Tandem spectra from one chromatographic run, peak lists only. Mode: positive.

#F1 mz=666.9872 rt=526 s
173.154;100%,115.111;42%,231.197;40%,117.091;37%,309.279;23%,429.281;23%,283.266;21%,427.304;20%,369.259;20%,371.239;19%
487.327;18%,311.222;18%,171.138;17%,665.485;15%,175.133;13%,233.175;13%,281.248;13%,447.289;13%,543.384;12%,387.273;12%
174.155;11%,445.313;11%

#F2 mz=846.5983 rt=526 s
846.598;100%,227.200;16%,228.203;11%,229.208;4%,845.088;4%,844.582;3%,843.589;2%,842.650;1%,842.923;1%,843.648;1%
199.174;1%

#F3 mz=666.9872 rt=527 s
173.154;100%,115.111;43%,231.196;36%,429.282;34%,117.090;33%,233.174;21%,371.241;20%,171.138;19%,175.133;17%,369.261;15%
427.302;14%,311.221;14%,174.157;14%,185.135;12%,485.344;12%,445.312;12%,313.200;11%,387.270;11%,255.156;11%,283.263;10%
621.417;10%,309.279;10%

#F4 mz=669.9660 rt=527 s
669.967;100%,173.154;4%,115.112;2%,429.280;1%,371.242;1%,231.195;1%,427.304;1%,369.260;1%,543.389;1%,487.323;1%
445.315;1%,214.155;1%,311.219;1%,185.134;1%

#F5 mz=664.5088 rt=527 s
173.154;100%,115.112;45%,117.091;38%,231.195;33%,371.240;24%,233.175;21%,175.132;21%,429.283;18%,369.260;16%,445.313;12%
311.219;12%,485.344;12%,487.323;11%,174.156;10%,289.237;8%,427.303;8%,372.244;8%,313.199;7%,563.375;7%,159.139;7%
543.384;7%,387.271;7%

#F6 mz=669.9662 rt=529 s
669.966;100%,173.153;3%,115.111;1%,231.195;1%,371.240;1%,369.260;1%,117.091;1%,429.281;1%

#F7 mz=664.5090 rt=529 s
173.154;100%,115.112;36%,117.091;35%,231.196;29%,233.175;22%,429.281;19%,371.239;17%,175.134;16%,369.260;13%,427.303;11%
311.219;11%,313.198;11%,487.323;10%,387.270;10%,185.135;9%,485.344;9%,174.158;8%,289.236;7%,505.337;7%,543.386;7%
621.418;7%,445.312;7%

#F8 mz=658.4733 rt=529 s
173.153;100%,117.091;45%,115.111;36%,371.240;29%,429.282;26%,369.260;23%,233.173;20%,231.197;20%,175.132;18%,311.218;18%
543.381;15%,387.271;15%,427.304;14%,485.343;13%,601.426;11%,430.282;11%,445.313;11%,503.353;11%,487.321;10%,313.195;10%
544.386;9%,619.443;9%

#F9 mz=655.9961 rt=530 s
173.154;100%,117.091;62%,115.111;52%,233.176;37%,175.134;30%,429.285;28%,231.195;25%,369.262;22%,387.270;22%,174.156;22%
371.242;21%,311.219;19%,411.362;19%,543.386;19%,445.311;18%,601.429;17%,487.325;16%,427.304;12%,175.102;11%,430.286;11%
619.431;11%,485.347;10%

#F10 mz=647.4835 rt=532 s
645.469;100%,389.233;26%,333.167;16%,363.207;15%,211.099;14%,323.294;14%,225.113;14%,391.246;13%,101.069;13%,249.115;13%
480.366;12%,644.934;12%,125.095;12%,335.193;11%,269.250;10%,644.531;10%,361.233;10%,645.561;10%,347.218;10%,415.935;10%
479.372;9%,563.369;9%

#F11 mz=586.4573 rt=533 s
411.362;100%,412.364;69%,397.351;39%,301.141;22%,329.213;21%,303.155;17%,398.351;15%,584.449;14%,317.173;13%,583.455;13%
95.083;10%,383.345;9%,327.189;9%,339.289;9%,157.101;9%,273.182;8%,173.131;8%,576.888;8%,255.234;8%,305.170;8%
175.155;7%,106.941;7%

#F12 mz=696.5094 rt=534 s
173.153;100%,309.278;66%,115.112;60%,311.294;45%,117.092;31%,231.196;29%,233.176;23%,429.283;22%,369.261;21%,214.154;21%
347.287;19%,310.285;19%,427.303;17%,371.240;16%,693.484;16%,693.560;15%,174.158;15%,694.493;15%,115.075;15%,543.384;14%
311.213;14%,289.235;13%

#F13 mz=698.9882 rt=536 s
698.988;100%,173.154;4%,115.112;2%,231.195;1%,429.283;1%,371.241;1%,117.091;1%,185.135;1%,487.325;1%,311.220;1%
369.261;1%

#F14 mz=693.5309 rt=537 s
173.154;100%,115.112;42%,117.091;29%,231.196;29%,233.175;25%,429.284;21%,309.280;16%,175.133;15%,371.240;14%,311.220;14%
174.157;12%,369.262;11%,387.273;9%,487.326;9%,445.317;8%,289.237;8%,427.304;8%,185.135;8%,503.354;8%,601.433;7%
255.156;7%,485.344;7%

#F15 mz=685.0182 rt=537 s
173.154;100%,429.281;32%,115.112;32%,117.091;31%,401.229;26%,371.243;25%,231.195;21%,233.176;21%,175.135;19%,369.261;19%
311.222;19%,289.237;15%,402.231;14%,683.484;12%,601.430;11%,487.322;11%,543.385;10%,174.158;10%,372.246;10%,427.300;9%
445.309;9%,430.288;9%

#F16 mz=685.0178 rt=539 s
173.154;100%,115.112;52%,401.230;33%,117.092;30%,231.195;23%,233.175;21%,429.276;21%,175.133;17%,371.241;17%,445.316;15%
174.159;15%,427.302;15%,485.345;14%,115.078;14%,683.483;14%,369.262;13%,545.363;13%,503.354;13%,487.327;11%,118.093;10%
543.391;10%,387.271;10%

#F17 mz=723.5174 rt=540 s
173.154;100%,283.263;74%,231.194;72%,175.135;42%,233.175;42%,117.092;41%,698.987;36%,429.282;36%,679.458;35%,311.219;34%
427.295;34%,115.112;33%,369.264;33%,445.309;33%,371.239;29%,313.198;29%,723.513;26%,174.156;26%,720.504;25%,553.899;25%
251.126;24%,349.258;23%

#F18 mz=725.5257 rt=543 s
173.154;100%,115.111;50%,117.090;23%,231.197;22%,487.325;22%,233.176;22%,429.280;17%,371.239;16%,175.135;16%,214.154;15%
313.199;14%,445.312;14%,311.216;13%,369.263;12%,485.345;12%,243.178;12%,411.358;11%,347.281;10%,370.265;10%

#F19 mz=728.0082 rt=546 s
728.008;100%,173.154;6%,231.196;2%,115.112;2%,725.171;2%,214.155;2%,369.262;1%,185.134;1%,371.241;1%,117.091;1%
429.283;1%,174.157;1%,387.273;1%,487.321;1%,725.586;1%,725.503;1%,445.315;1%,726.501;1%,543.383;1%,724.832;1%

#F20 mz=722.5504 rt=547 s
173.154;100%,115.112;42%,231.195;35%,117.092;26%,429.283;18%,233.175;16%,175.134;16%,371.240;15%,174.157;13%,369.262;12%
289.238;11%,487.325;11%,311.220;10%,347.280;9%,283.262;8%,427.303;8%,185.135;7%,543.386;7%,659.469;7%,387.273;7%
503.358;6%,291.216;6%

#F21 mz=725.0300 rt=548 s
173.154;100%,115.112;50%,231.196;31%,117.091;25%,429.283;18%,371.240;18%,233.175;17%,214.155;15%,369.261;14%,174.157;14%
185.134;14%,487.326;10%,311.218;10%,387.271;9%,289.238;9%,175.134;9%,485.344;8%,427.302;8%,313.199;8%,543.385;8%
445.314;7%,601.430;7%

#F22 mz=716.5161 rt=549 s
173.153;100%,115.112;39%,117.091;35%,231.195;26%,429.285;18%,175.134;17%,369.260;15%,427.304;15%,543.385;15%,387.269;14%
371.241;14%,311.222;14%,445.312;12%,601.431;12%,255.156;11%,174.157;11%,487.328;11%,713.523;11%,233.174;11%,430.289;9%
283.263;9%,485.340;8%

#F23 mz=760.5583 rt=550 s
727.508;100%,728.009;82%,173.154;80%,115.111;45%,175.133;36%,233.175;36%,231.195;35%,728.504;35%,283.263;32%,757.539;28%
429.283;19%,758.519;19%,117.090;15%,758.574;14%,291.212;14%,371.242;13%,214.156;13%,487.321;12%,729.005;12%,758.617;12%
185.132;12%,186.121;12%

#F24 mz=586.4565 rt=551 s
305.173;100%,301.175;89%,331.189;26%,281.250;20%,277.139;19%,309.280;18%,227.200;16%,302.178;16%,283.263;14%,121.098;14%
281.286;12%,215.135;12%,306.166;12%,101.062;11%,317.879;11%,453.235;11%,307.260;11%,583.882;11%,584.508;11%,233.155;10%
211.061;10%,255.231;10%

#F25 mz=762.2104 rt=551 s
173.154;100%,727.504;73%,283.262;68%,728.006;62%,728.505;47%,760.571;41%,231.195;35%,117.090;30%,269.247;28%,115.111;26%
759.540;26%,307.258;26%,175.132;25%,429.283;24%,297.281;24%,729.006;23%,185.131;22%,233.177;22%,174.156;21%,243.177;20%
311.217;20%,371.243;19%

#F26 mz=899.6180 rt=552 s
899.625;100%,203.129;66%,87.042;50%,319.210;30%,233.173;24%,261.172;24%,612.408;24%,897.658;24%,291.218;23%,897.640;23%
206.142;22%,175.132;21%,447.292;21%,554.890;21%,641.426;21%,613.413;20%,200.118;18%,897.570;17%,671.462;17%,204.131;16%
438.796;16%,429.278;15%

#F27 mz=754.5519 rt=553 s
173.153;100%,751.603;70%,231.196;59%,227.202;58%,115.112;51%,752.609;51%,117.091;44%,233.177;37%,429.280;31%,175.133;28%
311.292;22%,561.392;21%,311.221;20%,445.311;19%,307.249;18%,752.501;18%,243.176;17%,371.241;17%,309.279;17%,485.349;17%
497.314;16%,735.518;16%

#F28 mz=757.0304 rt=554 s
757.029;100%,173.154;12%,231.195;6%,115.111;4%,214.156;4%,429.283;4%,369.258;3%,117.091;2%,371.243;2%,737.503;2%
185.136;2%,233.177;2%,175.133;2%,311.218;2%,487.328;2%,387.267;2%,232.197;1%,289.234;1%,174.160;1%,503.354;1%
372.245;1%,186.126;1%

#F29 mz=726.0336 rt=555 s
173.155;100%,115.110;50%,289.234;49%,231.195;46%,311.292;45%,371.242;43%,429.278;42%,445.262;39%,659.463;38%,309.284;35%
369.260;34%,487.325;32%,417.234;31%,723.570;30%,415.212;28%,427.310;28%,388.280;27%,723.490;26%,399.267;26%,191.160;25%

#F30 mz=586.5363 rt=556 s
281.248;100%,191.106;86%,255.232;73%,303.192;69%,333.204;69%,228.208;63%,287.161;63%,309.284;60%,353.314;56%,119.086;53%
209.115;53%,268.231;53%,435.201;53%,549.450;53%,550.456;53%,211.127;51%,201.169;50%,257.158;49%,583.423;49%,93.070;47%
200.169;47%,109.106;46%

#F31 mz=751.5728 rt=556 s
173.154;100%,115.112;33%,231.196;29%,117.091;28%,233.174;20%,429.282;16%,175.133;15%,371.238;14%,289.237;12%,311.219;9%
369.260;8%,174.155;8%,543.387;8%,185.133;7%,487.321;7%,445.311;7%,214.155;7%,387.272;6%,232.199;6%,485.343;6%
227.201;6%,503.358;6%

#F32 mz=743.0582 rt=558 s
173.153;100%,115.112;46%,117.092;41%,741.547;37%,174.157;28%,371.240;27%,231.195;25%,175.134;22%,233.175;21%,369.260;18%
429.278;18%,487.324;17%,485.288;15%,601.434;15%,311.220;15%,309.278;14%,486.287;13%,372.243;13%,485.347;12%,387.273;12%
545.369;11%,289.241;11%

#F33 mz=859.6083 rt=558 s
496.326;100%,621.421;98%,467.310;96%,612.413;93%,505.338;88%,447.290;87%,233.175;70%,175.133;69%,563.376;69%,859.602;65%
380.250;64%,438.790;63%,525.351;63%,679.462;63%,409.268;59%,554.371;58%,853.583;57%,641.934;55%,496.835;54%,583.385;53%
554.875;53%,495.318;52%

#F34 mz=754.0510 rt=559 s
173.154;100%,115.112;42%,231.196;32%,117.091;22%,185.135;21%,429.282;16%,214.156;15%,233.175;13%,371.241;13%,174.157;13%
369.262;11%,311.218;10%,175.134;10%,487.323;10%,289.238;10%,387.272;8%,445.312;8%,751.604;7%,243.177;7%,485.346;6%
427.305;6%,313.200;6%

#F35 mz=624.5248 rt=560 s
624.523;100%,622.029;80%,540.006;10%,621.501;8%,558.023;7%,151.114;6%,393.969;6%,475.996;5%,87.045;5%,343.184;5%
209.079;5%,331.956;5%,477.991;5%,455.985;5%,559.437;4%,283.264;4%,174.156;4%,315.158;4%,622.464;4%,284.264;3%
135.115;3%,621.420;3%

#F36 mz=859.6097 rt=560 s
175.135;100%,447.293;99%,525.347;92%,496.331;88%,157.124;81%,438.283;75%,857.606;74%,853.585;73%,467.311;72%,621.419;71%
737.500;63%,525.853;62%,583.898;61%,233.173;57%,679.459;56%,795.544;55%,117.091;52%,554.371;50%,583.385;50%,563.373;47%
612.413;44%,505.330;43%

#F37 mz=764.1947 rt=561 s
764.196;100%,283.263;56%,269.246;34%,227.202;32%,281.249;31%,173.153;29%,255.231;26%,115.112;19%,761.547;14%,762.570;13%
284.264;12%,379.252;11%,231.197;10%,256.235;10%,311.297;10%,371.241;9%,429.284;9%,311.216;9%,545.369;8%,214.159;8%
737.500;8%,379.752;8%

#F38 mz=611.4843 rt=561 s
611.485;100%,283.262;15%,255.232;10%,609.467;10%,327.193;5%,253.216;5%,227.201;4%,281.247;4%,284.272;4%,329.185;4%
331.222;4%,307.309;3%,256.240;3%,168.972;3%,197.117;3%,231.178;2%,228.202;2%,357.237;2%,107.046;2%,175.109;2%
301.178;2%,609.302;2%

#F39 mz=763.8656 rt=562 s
763.863;100%,283.265;53%,173.155;41%,255.233;33%,269.248;29%,117.091;16%,231.197;13%,311.296;12%,761.580;12%,270.253;11%
115.111;11%,284.268;11%,447.291;11%,487.327;10%,185.133;9%,371.239;9%,429.282;9%,737.507;9%,760.864;8%,311.217;8%
313.198;8%,281.247;8%

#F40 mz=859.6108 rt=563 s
175.133;100%,496.333;89%,857.620;79%,795.540;76%,737.496;68%,853.586;67%,621.420;65%,438.286;64%,679.457;64%,117.093;62%
563.377;56%,796.549;55%,641.443;53%,409.771;51%,554.367;51%,157.120;50%,409.264;50%,467.310;50%,447.296;48%,612.410;47%
233.175;45%,641.927;41%

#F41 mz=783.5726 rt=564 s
173.155;100%,115.114;43%,781.599;34%,231.197;34%,233.176;30%,783.578;29%,371.240;26%,117.091;22%,281.244;21%,429.278;19%
232.197;18%,289.235;16%,764.203;16%,243.175;15%,159.141;15%,175.130;14%,780.599;13%,387.273;13%,174.157;13%,214.155;12%
485.347;12%,167.109;12%

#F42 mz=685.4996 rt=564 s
401.232;100%,685.505;46%,682.567;33%,402.233;24%,683.536;24%,683.562;22%,683.469;16%,682.478;14%,249.111;13%,681.980;13%
177.115;11%,362.241;11%,429.266;11%,411.363;11%,431.278;10%,560.422;10%,345.213;9%,666.206;9%,309.281;9%,555.367;9%
399.221;9%,403.234;9%

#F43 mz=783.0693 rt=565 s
173.154;100%,231.195;56%,115.111;39%,117.091;21%,233.175;21%,429.280;19%,255.157;16%,175.132;16%,487.320;15%,371.239;15%
214.154;15%,185.136;14%,369.261;14%,289.237;14%,174.158;12%,347.277;12%,243.177;12%,232.198;12%,387.270;11%,281.248;11%
601.425;10%,311.219;10%

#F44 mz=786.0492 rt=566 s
786.049;100%,173.154;9%,231.196;3%,115.112;3%,371.241;2%,185.134;2%,117.090;2%,783.537;2%,214.155;2%,369.259;1%
429.281;1%,174.156;1%,783.573;1%,311.218;1%,445.313;1%,485.348;1%,232.198;1%,387.270;1%,289.239;1%,281.245;1%
545.366;1%,233.179;1%

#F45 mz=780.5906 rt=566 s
173.154;100%,231.197;47%,115.111;40%,117.090;35%,233.175;29%,175.133;23%,429.281;19%,371.241;14%,311.220;13%,369.260;12%
387.271;11%,289.237;11%,174.158;11%,347.278;9%,99.080;9%,291.216;8%,659.469;8%,159.138;7%,157.121;7%,185.134;7%
503.355;7%,214.155;7%

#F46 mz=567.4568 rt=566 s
567.458;100%,282.277;3%,565.443;3%,165.121;3%,155.086;3%,310.310;3%,199.109;3%,167.074;3%,499.377;2%,237.082;2%
357.176;2%,110.123;2%,101.058;2%,211.132;2%,171.028;2%,388.053;2%,147.113;2%,149.058;2%,564.429;2%,121.105;2%
193.131;2%,564.716;2%

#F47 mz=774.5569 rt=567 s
173.154;100%,117.090;43%,115.111;42%,543.384;28%,371.245;27%,174.158;24%,231.194;24%,369.262;24%,233.171;24%,771.572;23%
429.282;21%,281.243;20%,772.590;19%,601.426;19%,309.279;19%,445.317;17%,774.561;17%,311.218;13%,307.258;13%,289.235;13%
617.457;13%,175.151;12%

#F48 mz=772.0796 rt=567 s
173.154;100%,262.254;30%,769.551;28%,429.283;25%,117.090;24%,231.196;20%,233.177;20%,371.240;18%,487.315;17%,513.319;17%
769.605;16%,770.561;15%,174.159;14%,369.259;13%,311.219;13%,617.433;12%,115.114;12%,387.271;11%,175.133;10%,768.588;10%
255.157;10%,347.281;9%

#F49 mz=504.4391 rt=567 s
504.439;100%,226.216;12%,501.235;8%,248.196;8%,353.153;8%,458.269;7%,291.174;7%,227.223;7%,349.199;6%,502.361;6%
399.238;5%

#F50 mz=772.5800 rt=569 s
173.154;100%,115.112;53%,117.091;51%,233.178;32%,231.195;26%,283.263;23%,175.132;19%,174.158;17%,289.238;17%,371.243;16%
262.251;15%,429.284;14%,485.338;13%,311.219;12%,269.245;11%,659.473;11%,445.315;11%,769.552;10%,118.094;10%,485.293;10%
770.569;9%,503.359;9%

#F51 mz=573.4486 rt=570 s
233.116;100%,573.447;37%,234.120;19%,263.163;14%,227.197;11%,291.192;10%,261.147;8%,571.471;7%,255.235;7%,241.213;6%
235.127;6%,251.126;5%,234.084;5%,283.268;5%,199.163;4%,269.253;4%,325.275;4%,219.107;4%,294.271;4%,506.981;4%
133.101;4%,255.290;4%

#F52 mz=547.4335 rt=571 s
263.162;100%,547.433;16%,264.165;16%,265.168;3%,545.380;2%

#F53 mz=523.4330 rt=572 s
523.433;100%,270.316;7%,160.121;4%,163.149;4%,216.919;4%,351.180;4%,265.106;4%,235.143;4%,521.403;4%,97.084;4%
169.122;4%,191.017;4%,265.908;4%,266.116;4%,335.896;4%,193.084;4%,141.104;3%,239.092;3%,251.133;3%,147.081;3%
327.123;3%,175.132;3%

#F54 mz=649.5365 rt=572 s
649.537;100%,647.453;23%,647.484;21%,647.771;12%,646.519;6%,554.372;5%,157.121;4%,525.352;4%,309.278;4%,284.266;4%
447.296;4%,342.211;4%,583.389;3%,362.242;3%,645.764;3%,641.358;3%,640.426;3%,281.252;3%,367.226;3%,553.346;3%
253.212;3%,505.356;3%

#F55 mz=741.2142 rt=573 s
173.154;100%,199.170;61%,115.111;59%,231.195;52%,117.091;36%,739.571;35%,739.515;31%,175.133;26%,738.556;24%,429.277;23%
307.250;23%,233.175;22%,371.237;21%,387.269;21%,401.230;20%,408.278;18%,485.344;17%,370.259;16%,430.283;16%,737.497;16%
214.152;15%,331.210;15%

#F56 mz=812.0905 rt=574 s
255.231;100%,173.153;72%,283.264;68%,115.111;38%,227.200;37%,231.195;30%,429.285;21%,369.260;20%,117.092;19%,269.247;17%
307.269;16%,284.267;15%,233.175;15%,809.582;14%,387.275;14%,809.655;13%,256.235;12%,199.172;12%,101.095;11%,527.297;11%
255.156;11%,531.362;11%

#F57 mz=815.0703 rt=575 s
815.070;100%,173.153;12%,115.111;6%,371.240;4%,231.195;3%,427.307;3%,429.282;2%,174.155;2%,311.221;2%,387.268;2%
117.091;2%,812.591;2%,185.134;2%,243.175;2%,445.315;2%,487.325;2%,369.258;1%,370.267;1%,776.568;1%,307.262;1%
233.178;1%,272.703;1%

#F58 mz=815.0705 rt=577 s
815.071;100%,173.153;9%,214.154;5%,231.195;5%,371.240;4%,115.111;4%,429.282;3%,369.260;3%,543.382;2%,233.174;2%
117.091;2%,427.303;2%,619.442;2%,387.275;2%,185.134;1%,812.583;1%,255.158;1%,311.220;1%,289.237;1%,445.314;1%
813.077;1%,243.176;1%

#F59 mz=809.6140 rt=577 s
283.263;100%,173.154;87%,227.200;83%,115.111;41%,255.232;38%,231.195;35%,117.091;31%,233.173;28%,284.268;16%,371.242;14%
175.131;12%,429.282;12%,174.158;11%,228.202;10%,232.201;9%,347.279;9%,485.347;9%,487.321;9%,387.269;8%,289.237;8%
311.219;8%,291.215;7%

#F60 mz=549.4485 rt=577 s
549.448;100%,547.421;18%,305.142;15%,282.277;15%,466.336;15%,211.026;14%,233.180;14%,503.382;14%,193.011;13%,95.085;12%
117.092;12%,173.147;12%,525.856;12%,547.371;12%,279.195;11%,369.268;11%,447.304;10%

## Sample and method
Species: Homo sapiens
MS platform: maXis
Preparation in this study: Skin sampled with 50% ethanol-soaked cotton swabs, extracted with 100% methanol, internal standards sulfamethizole and sulfachloropyridazine; reverse-phase C18 LC-MS, ESI positive, maXis Impact HD.
Method: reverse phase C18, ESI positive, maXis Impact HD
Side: Right
Extract: methanol 100%
Time: clinic visit
Material: hand skin swab
Clinical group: transplant recipients, chronic illness
Treatment: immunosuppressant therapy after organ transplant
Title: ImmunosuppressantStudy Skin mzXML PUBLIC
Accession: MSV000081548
